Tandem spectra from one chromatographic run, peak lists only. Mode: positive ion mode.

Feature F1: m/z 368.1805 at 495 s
m/z 130.057: 32 | m/z 152.062: 30 | m/z 158.043: 32 | m/z 166.077: 33 | m/z 169.062: 25 | m/z 191.081: 28 |
m/z 191.123: 27 | m/z 192.004: 26 | m/z 193.094: 31 | m/z 194.098: 50 | m/z 195.099: 28 | m/z 198.971: 25 |
m/z 200.048: 28 | m/z 202.060: 27 | m/z 203.062: 26 | m/z 203.073: 28 | m/z 203.104: 25 | m/z 203.977: 28 |
m/z 209.245: 30 | m/z 211.060: 28 | m/z 215.902: 28 | m/z 222.094: 100 | m/z 224.284: 27 | m/z 239.045: 27 |
m/z 250.129: 26 | m/z 261.101: 26 | m/z 271.701: 26 | m/z 285.992: 28 | m/z 289.902: 38 | m/z 298.096: 28 |
m/z 300.907: 26 | m/z 322.691: 30 | m/z 328.863: 29 | m/z 331.659: 35 | m/z 349.893: 27 | m/z 352.124: 29

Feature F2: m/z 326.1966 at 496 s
m/z 91.053: 57 | m/z 94.066: 20 | m/z 103.075: 22 | m/z 105.034: 51 | m/z 120.043: 20 | m/z 124.014: 21 |
m/z 139.093: 20 | m/z 147.059: 37 | m/z 154.087: 24 | m/z 157.075: 22 | m/z 178.078: 100 | m/z 181.065: 20 |
m/z 182.911: 22 | m/z 185.938: 20 | m/z 186.088: 22 | m/z 191.047: 20 | m/z 191.072: 28 | m/z 193.102: 41 |
m/z 205.076: 22 | m/z 211.011: 23 | m/z 212.042: 25 | m/z 212.144: 24 | m/z 221.095: 26 | m/z 223.111: 43 |
m/z 224.931: 28 | m/z 227.067: 20 | m/z 231.233: 20 | m/z 237.095: 35 | m/z 244.965: 26 | m/z 246.021: 22 |
m/z 249.039: 20 | m/z 249.096: 74 | m/z 250.090: 28 | m/z 251.103: 21 | m/z 267.112: 28 | m/z 310.119: 20

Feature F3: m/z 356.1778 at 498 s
m/z 91.055: 100 | m/z 91.068: 13 | m/z 92.046: 12 | m/z 92.055: 13 | m/z 104.049: 14 | m/z 121.075: 13 |
m/z 137.070: 13 | m/z 143.077: 14 | m/z 165.994: 12 | m/z 167.069: 14 | m/z 173.076: 12 | m/z 173.153: 13 |
m/z 180.084: 26 | m/z 182.096: 70 | m/z 193.030: 13 | m/z 198.988: 15 | m/z 199.042: 15 | m/z 203.982: 14 |
m/z 206.939: 14 | m/z 210.094: 33 | m/z 222.135: 12 | m/z 223.057: 12 | m/z 227.121: 47 | m/z 228.946: 13 |
m/z 229.078: 13 | m/z 246.107: 21 | m/z 249.092: 20 | m/z 282.838: 15 | m/z 283.167: 12 | m/z 296.136: 14 |
m/z 297.048: 14 | m/z 315.972: 13 | m/z 326.887: 15 | m/z 338.139: 30 | m/z 338.153: 57 | m/z 348.886: 12

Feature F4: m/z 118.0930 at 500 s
m/z 73.890: 17 | m/z 76.986: 17 | m/z 88.043: 100 | m/z 90.948: 94 | m/z 102.068: 71 | m/z 105.043: 66

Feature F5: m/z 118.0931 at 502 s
m/z 91.052: 50 | m/z 103.053: 91 | m/z 106.037: 100 | m/z 113.960: 65 | m/z 114.029: 88

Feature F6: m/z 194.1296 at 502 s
m/z 90.044: 6 | m/z 91.052: 6 | m/z 102.946: 6 | m/z 102.970: 6 | m/z 105.068: 16 | m/z 107.048: 30 |
m/z 107.058: 7 | m/z 116.002: 4 | m/z 118.040: 11 | m/z 120.979: 7 | m/z 122.041: 7 | m/z 133.065: 23 |
m/z 135.046: 100 | m/z 136.049: 18 | m/z 137.098: 7 | m/z 137.118: 7 | m/z 138.064: 6 | m/z 139.038: 8 |
m/z 161.048: 7 | m/z 169.947: 6 | m/z 170.950: 6 | m/z 172.101: 6 | m/z 179.117: 7 | m/z 184.960: 6 |
m/z 192.134: 5 | m/z 192.149: 7

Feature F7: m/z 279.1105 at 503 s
m/z 89.939: 5 | m/z 95.003: 12 | m/z 118.949: 5 | m/z 121.025: 8 | m/z 128.058: 5 | m/z 130.981: 5 |
m/z 136.991: 5 | m/z 145.967: 5 | m/z 149.023: 100 | m/z 149.047: 9 | m/z 149.105: 5 | m/z 153.956: 21 |
m/z 154.079: 5 | m/z 154.966: 5 | m/z 160.992: 6 | m/z 171.030: 5 | m/z 173.054: 6 | m/z 174.058: 5 |
m/z 176.984: 30 | m/z 177.010: 8 | m/z 177.137: 5 | m/z 179.015: 5 | m/z 183.034: 6 | m/z 194.973: 5 |
m/z 197.013: 11 | m/z 201.049: 25 | m/z 203.001: 8 | m/z 204.951: 5 | m/z 205.024: 8 | m/z 207.958: 5 |
m/z 216.923: 6 | m/z 219.059: 51 | m/z 221.011: 9 | m/z 236.034: 8 | m/z 248.150: 6 | m/z 255.947: 5

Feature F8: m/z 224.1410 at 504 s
m/z 77.040: 12 | m/z 78.046: 6 | m/z 79.055: 4 | m/z 91.056: 76 | m/z 92.057: 6 | m/z 92.068: 6 |
m/z 93.071: 40 | m/z 93.936: 5 | m/z 95.046: 11 | m/z 102.046: 6 | m/z 103.053: 5 | m/z 119.050: 27 |
m/z 121.065: 35 | m/z 121.077: 6 | m/z 122.070: 5 | m/z 130.066: 5 | m/z 132.961: 4 | m/z 148.075: 5 |
m/z 149.025: 6 | m/z 151.031: 6 | m/z 155.006: 4 | m/z 163.038: 13 | m/z 165.056: 100 | m/z 165.072: 15 |
m/z 165.866: 4 | m/z 170.014: 6 | m/z 171.034: 7 | m/z 176.983: 7 | m/z 177.962: 4 | m/z 180.065: 6 |
m/z 189.088: 6 | m/z 206.077: 11

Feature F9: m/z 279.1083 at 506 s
m/z 108.959: 8 | m/z 121.040: 11 | m/z 126.099: 10 | m/z 128.056: 16 | m/z 129.965: 10 | m/z 141.081: 11 |
m/z 149.023: 100 | m/z 149.047: 8 | m/z 150.024: 21 | m/z 151.007: 10 | m/z 153.967: 13 | m/z 154.084: 14 |
m/z 154.981: 9 | m/z 165.071: 9 | m/z 173.055: 15 | m/z 176.984: 39 | m/z 178.996: 23 | m/z 184.929: 8 |
m/z 185.097: 10 | m/z 191.002: 8 | m/z 195.033: 9 | m/z 195.992: 8 | m/z 200.004: 8 | m/z 201.046: 19 |
m/z 204.001: 13 | m/z 209.969: 10 | m/z 219.049: 33 | m/z 219.059: 36 | m/z 219.113: 11 | m/z 220.061: 15 |
m/z 221.888: 10 | m/z 234.185: 9 | m/z 235.079: 10 | m/z 236.032: 22 | m/z 236.063: 8 | m/z 236.958: 9

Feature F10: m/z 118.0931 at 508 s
m/z 100.851: 11 | m/z 105.038: 100 | m/z 115.955: 15 | m/z 116.004: 8 | m/z 118.096: 78

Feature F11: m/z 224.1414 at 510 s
m/z 89.040: 5 | m/z 91.055: 65 | m/z 92.057: 5 | m/z 93.070: 25 | m/z 119.049: 4 | m/z 121.065: 30 |
m/z 121.080: 5 | m/z 122.069: 8 | m/z 134.976: 4 | m/z 135.081: 4 | m/z 135.982: 4 | m/z 149.022: 10 |
m/z 155.981: 5 | m/z 161.964: 4 | m/z 165.056: 100 | m/z 166.059: 15 | m/z 184.066: 5 | m/z 185.942: 5 |
m/z 202.010: 4 | m/z 222.122: 7

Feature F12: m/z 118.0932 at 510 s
m/z 95.025: 100 | m/z 105.035: 75

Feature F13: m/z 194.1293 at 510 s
m/z 89.040: 8 | m/z 90.057: 8 | m/z 91.053: 7 | m/z 93.070: 11 | m/z 94.895: 7 | m/z 103.052: 6 |
m/z 105.048: 8 | m/z 105.070: 5 | m/z 106.065: 9 | m/z 107.049: 32 | m/z 108.074: 9 | m/z 115.966: 4 |
m/z 122.034: 10 | m/z 133.064: 14 | m/z 134.068: 13 | m/z 134.166: 8 | m/z 135.045: 100 | m/z 136.049: 30 |
m/z 138.933: 4 | m/z 138.971: 4 | m/z 148.081: 8 | m/z 153.056: 6 | m/z 153.982: 9 | m/z 158.964: 8 |
m/z 166.998: 8 | m/z 174.086: 9 | m/z 188.975: 9 | m/z 190.001: 8

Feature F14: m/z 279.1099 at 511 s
m/z 86.092: 10 | m/z 116.967: 11 | m/z 129.072: 8 | m/z 132.993: 7 | m/z 133.989: 8 | m/z 135.946: 10 |
m/z 136.950: 7 | m/z 136.959: 8 | m/z 149.025: 100 | m/z 149.983: 13 | m/z 150.025: 17 | m/z 151.087: 11 |
m/z 153.959: 12 | m/z 153.991: 11 | m/z 171.036: 7 | m/z 173.053: 12 | m/z 173.100: 7 | m/z 174.127: 7 |
m/z 176.985: 21 | m/z 177.990: 22 | m/z 179.002: 10 | m/z 190.087: 8 | m/z 190.964: 7 | m/z 197.011: 7 |
m/z 201.044: 24 | m/z 202.999: 16 | m/z 208.077: 7 | m/z 211.981: 10 | m/z 219.062: 36 | m/z 219.117: 16 |
m/z 221.125: 8 | m/z 225.920: 7 | m/z 236.038: 19 | m/z 238.052: 10 | m/z 252.929: 7 | m/z 255.066: 7

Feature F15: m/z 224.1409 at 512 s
m/z 77.037: 6 | m/z 77.045: 4 | m/z 91.054: 48 | m/z 91.067: 9 | m/z 93.070: 37 | m/z 94.072: 15 |
m/z 102.044: 5 | m/z 103.058: 6 | m/z 109.067: 8 | m/z 118.044: 5 | m/z 119.050: 11 | m/z 120.058: 15 |
m/z 120.937: 4 | m/z 121.065: 48 | m/z 122.031: 5 | m/z 122.071: 4 | m/z 130.050: 5 | m/z 132.995: 5 |
m/z 136.045: 5 | m/z 149.045: 5 | m/z 153.092: 5 | m/z 155.972: 5 | m/z 157.025: 4 | m/z 161.978: 5 |
m/z 165.056: 100 | m/z 166.046: 4 | m/z 166.061: 13 | m/z 166.083: 5 | m/z 174.982: 5 | m/z 175.027: 4 |
m/z 176.017: 5 | m/z 178.121: 10 | m/z 208.075: 6 | m/z 224.140: 27

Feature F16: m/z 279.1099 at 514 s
m/z 90.947: 6 | m/z 104.047: 6 | m/z 120.043: 6 | m/z 129.045: 8 | m/z 136.956: 10 | m/z 144.957: 6 |
m/z 146.991: 7 | m/z 148.992: 7 | m/z 149.023: 100 | m/z 149.057: 10 | m/z 149.987: 8 | m/z 154.075: 7 |
m/z 157.968: 7 | m/z 162.973: 8 | m/z 167.036: 6 | m/z 167.973: 9 | m/z 170.032: 8 | m/z 172.077: 6 |
m/z 173.045: 8 | m/z 176.986: 70 | m/z 177.991: 9 | m/z 179.000: 16 | m/z 180.005: 6 | m/z 194.996: 10 |
m/z 197.013: 11 | m/z 200.003: 12 | m/z 201.049: 15 | m/z 205.018: 10 | m/z 219.059: 22 | m/z 219.112: 19 |
m/z 221.025: 7 | m/z 228.997: 6 | m/z 231.073: 6 | m/z 237.939: 6 | m/z 256.888: 6 | m/z 259.969: 6

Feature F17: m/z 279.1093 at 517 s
m/z 81.070: 15 | m/z 116.966: 10 | m/z 130.064: 7 | m/z 130.077: 8 | m/z 132.995: 7 | m/z 134.976: 15 |
m/z 134.995: 7 | m/z 136.955: 8 | m/z 149.024: 53 | m/z 149.046: 12 | m/z 150.028: 11 | m/z 150.965: 9 |
m/z 150.992: 7 | m/z 153.092: 9 | m/z 153.956: 24 | m/z 159.157: 7 | m/z 173.052: 8 | m/z 173.098: 8 |
m/z 176.985: 49 | m/z 177.005: 22 | m/z 177.983: 15 | m/z 179.005: 10 | m/z 181.009: 7 | m/z 194.996: 15 |
m/z 195.009: 7 | m/z 200.004: 11 | m/z 201.049: 11 | m/z 202.986: 7 | m/z 203.003: 9 | m/z 219.059: 100 |
m/z 219.092: 7 | m/z 220.043: 8 | m/z 220.062: 24 | m/z 225.998: 7 | m/z 236.037: 7 | m/z 238.051: 12

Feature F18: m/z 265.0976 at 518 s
m/z 92.049: 26 | m/z 94.062: 21 | m/z 99.063: 22 | m/z 99.082: 24 | m/z 111.043: 17 | m/z 111.086: 24 |
m/z 111.120: 24 | m/z 117.068: 19 | m/z 117.953: 28 | m/z 120.041: 51 | m/z 122.053: 19 | m/z 128.108: 20 |
m/z 130.068: 18 | m/z 132.975: 21 | m/z 133.078: 22 | m/z 145.076: 19 | m/z 166.077: 18 | m/z 167.983: 19 |
m/z 170.056: 22 | m/z 175.089: 38 | m/z 176.993: 44 | m/z 180.104: 22 | m/z 181.001: 22 | m/z 181.919: 19 |
m/z 188.004: 23 | m/z 192.941: 22 | m/z 210.922: 19 | m/z 217.092: 18 | m/z 217.979: 19 | m/z 219.075: 100 |
m/z 219.093: 33 | m/z 219.142: 22 | m/z 221.982: 18 | m/z 225.007: 21 | m/z 240.981: 19 | m/z 260.967: 18

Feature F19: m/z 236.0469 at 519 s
m/z 88.972: 22 | m/z 91.945: 21 | m/z 97.008: 21 | m/z 103.078: 24 | m/z 105.035: 19 | m/z 106.993: 17 |
m/z 107.004: 25 | m/z 117.963: 19 | m/z 119.962: 34 | m/z 121.030: 17 | m/z 125.000: 100 | m/z 132.996: 17 |
m/z 133.083: 19 | m/z 133.973: 18 | m/z 133.987: 16 | m/z 136.025: 19 | m/z 143.052: 16 | m/z 149.058: 37 |
m/z 153.000: 22 | m/z 153.009: 16 | m/z 153.961: 34 | m/z 156.073: 30 | m/z 164.110: 17 | m/z 175.011: 15 |
m/z 175.033: 27 | m/z 175.120: 23 | m/z 176.092: 14 | m/z 176.975: 17 | m/z 176.987: 18 | m/z 180.977: 26 |
m/z 193.027: 56 | m/z 201.004: 19 | m/z 203.019: 18 | m/z 213.051: 25 | m/z 226.908: 22 | m/z 234.152: 16

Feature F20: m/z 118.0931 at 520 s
m/z 90.897: 21 | m/z 108.916: 64 | m/z 114.042: 82 | m/z 115.012: 100

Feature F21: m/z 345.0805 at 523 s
m/z 99.069: 16 | m/z 139.054: 17 | m/z 141.072: 13 | m/z 143.050: 17 | m/z 149.118: 15 | m/z 155.090: 13 |
m/z 157.025: 16 | m/z 158.074: 15 | m/z 169.060: 13 | m/z 173.104: 15 | m/z 177.111: 14 | m/z 178.074: 16 |
m/z 184.083: 13 | m/z 195.060: 21 | m/z 195.088: 28 | m/z 219.099: 14 | m/z 223.044: 15 | m/z 228.953: 13 |
m/z 230.973: 17 | m/z 237.880: 15 | m/z 237.982: 14 | m/z 247.131: 13 | m/z 261.167: 15 | m/z 272.972: 14 |
m/z 279.045: 16 | m/z 283.031: 15 | m/z 283.046: 13 | m/z 287.117: 25 | m/z 289.092: 13 | m/z 289.954: 15 |
m/z 299.970: 16 | m/z 313.038: 73 | m/z 327.037: 45 | m/z 327.053: 100 | m/z 328.056: 15 | m/z 337.230: 15

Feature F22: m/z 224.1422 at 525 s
m/z 73.937: 5 | m/z 78.998: 5 | m/z 91.054: 71 | m/z 92.059: 28 | m/z 93.070: 62 | m/z 93.089: 14 |
m/z 94.064: 7 | m/z 94.083: 7 | m/z 97.077: 6 | m/z 103.055: 8 | m/z 103.905: 5 | m/z 105.043: 5 |
m/z 111.067: 7 | m/z 118.039: 6 | m/z 119.049: 31 | m/z 119.960: 5 | m/z 120.052: 8 | m/z 121.067: 55 |
m/z 122.070: 10 | m/z 143.066: 5 | m/z 143.961: 6 | m/z 149.963: 6 | m/z 152.081: 6 | m/z 163.081: 6 |
m/z 165.057: 100 | m/z 165.128: 6 | m/z 166.060: 13 | m/z 175.007: 6 | m/z 178.131: 8 | m/z 179.146: 6 |
m/z 180.102: 5 | m/z 181.120: 7 | m/z 199.057: 7 | m/z 200.981: 15 | m/z 201.075: 7 | m/z 211.931: 8

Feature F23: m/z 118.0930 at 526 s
m/z 72.941: 100 | m/z 90.903: 77 | m/z 111.060: 100 | m/z 114.966: 100

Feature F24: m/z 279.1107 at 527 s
m/z 90.950: 13 | m/z 114.986: 8 | m/z 121.008: 9 | m/z 121.032: 14 | m/z 122.068: 8 | m/z 135.946: 24 |
m/z 136.956: 29 | m/z 148.992: 15 | m/z 149.022: 100 | m/z 149.033: 22 | m/z 149.047: 13 | m/z 150.021: 9 |
m/z 151.093: 9 | m/z 153.955: 13 | m/z 154.957: 10 | m/z 154.968: 12 | m/z 158.973: 14 | m/z 159.980: 13 |
m/z 160.992: 13 | m/z 167.034: 9 | m/z 171.034: 18 | m/z 171.072: 8 | m/z 176.973: 12 | m/z 176.990: 25 |
m/z 177.987: 30 | m/z 178.999: 22 | m/z 184.952: 9 | m/z 191.072: 9 | m/z 196.003: 13 | m/z 201.047: 29 |
m/z 219.059: 76 | m/z 220.066: 19 | m/z 222.087: 8 | m/z 224.938: 10 | m/z 227.122: 9 | m/z 236.036: 21

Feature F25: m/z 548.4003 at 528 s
m/z 89.057: 13 | m/z 101.065: 7 | m/z 118.086: 10 | m/z 143.103: 7 | m/z 172.201: 8 | m/z 177.111: 8 |
m/z 187.088: 8 | m/z 195.003: 7 | m/z 198.898: 8 | m/z 207.067: 7 | m/z 217.001: 9 | m/z 228.037: 7 |
m/z 231.158: 12 | m/z 246.090: 7 | m/z 283.170: 12 | m/z 283.188: 7 | m/z 284.183: 8 | m/z 293.203: 7 |
m/z 312.120: 7 | m/z 338.226: 8 | m/z 346.981: 8 | m/z 351.062: 7 | m/z 357.826: 8 | m/z 361.918: 8 |
m/z 416.999: 7 | m/z 426.983: 7 | m/z 469.158: 7 | m/z 471.087: 7 | m/z 484.288: 9 | m/z 501.999: 7 |
m/z 513.267: 7 | m/z 527.789: 8 | m/z 531.332: 100 | m/z 531.341: 86 | m/z 532.343: 9 | m/z 532.363: 9

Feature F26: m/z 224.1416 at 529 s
m/z 84.961: 7 | m/z 89.042: 12 | m/z 91.056: 43 | m/z 91.065: 7 | m/z 93.070: 69 | m/z 95.047: 13 |
m/z 102.046: 5 | m/z 103.053: 17 | m/z 119.053: 17 | m/z 120.059: 6 | m/z 120.082: 6 | m/z 120.097: 6 |
m/z 121.064: 43 | m/z 121.071: 15 | m/z 122.065: 6 | m/z 140.996: 5 | m/z 151.822: 5 | m/z 153.020: 6 |
m/z 158.970: 6 | m/z 164.044: 7 | m/z 165.058: 100 | m/z 166.062: 5 | m/z 172.971: 4 | m/z 178.123: 7 |
m/z 186.009: 7 | m/z 186.989: 4 | m/z 206.117: 5 | m/z 214.997: 6 | m/z 216.015: 5 | m/z 221.879: 5 |
m/z 222.114: 5

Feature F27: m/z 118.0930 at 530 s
m/z 80.028: 17 | m/z 91.056: 34 | m/z 96.936: 100

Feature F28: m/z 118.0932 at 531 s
m/z 74.881: 5 | m/z 88.932: 10 | m/z 113.964: 18 | m/z 118.096: 100

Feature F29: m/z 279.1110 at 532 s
m/z 92.054: 7 | m/z 102.967: 8 | m/z 125.961: 7 | m/z 129.073: 12 | m/z 135.954: 12 | m/z 136.954: 12 |
m/z 137.059: 7 | m/z 142.070: 7 | m/z 147.028: 15 | m/z 148.994: 10 | m/z 149.024: 100 | m/z 150.024: 7 |
m/z 153.956: 33 | m/z 155.961: 11 | m/z 158.969: 14 | m/z 163.073: 7 | m/z 166.077: 8 | m/z 167.030: 11 |
m/z 173.052: 16 | m/z 176.982: 46 | m/z 179.005: 11 | m/z 179.037: 8 | m/z 183.035: 13 | m/z 192.002: 7 |
m/z 194.995: 19 | m/z 200.000: 7 | m/z 201.044: 11 | m/z 201.058: 15 | m/z 204.001: 9 | m/z 209.074: 6 |
m/z 212.040: 7 | m/z 219.060: 47 | m/z 220.034: 7 | m/z 221.068: 9 | m/z 236.049: 7 | m/z 239.029: 7

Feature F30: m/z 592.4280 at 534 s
m/z 86.098: 6 | m/z 90.063: 6 | m/z 133.065: 6 | m/z 133.092: 15 | m/z 185.131: 7 | m/z 191.085: 7 |
m/z 219.011: 6 | m/z 235.147: 6 | m/z 277.098: 7 | m/z 307.223: 6 | m/z 318.107: 6 | m/z 326.005: 7 |
m/z 384.876: 7 | m/z 386.451: 7 | m/z 390.900: 6 | m/z 401.286: 6 | m/z 405.143: 6 | m/z 439.127: 6 |
m/z 460.143: 6 | m/z 467.181: 7 | m/z 469.175: 8 | m/z 478.204: 7 | m/z 482.078: 8 | m/z 490.189: 6 |
m/z 509.397: 7 | m/z 524.485: 8 | m/z 551.903: 6 | m/z 556.209: 7 | m/z 559.101: 8 | m/z 573.178: 8 |
m/z 573.339: 6 | m/z 575.362: 100 | m/z 575.449: 15 | m/z 576.368: 48 | m/z 576.390: 12 | m/z 576.430: 13
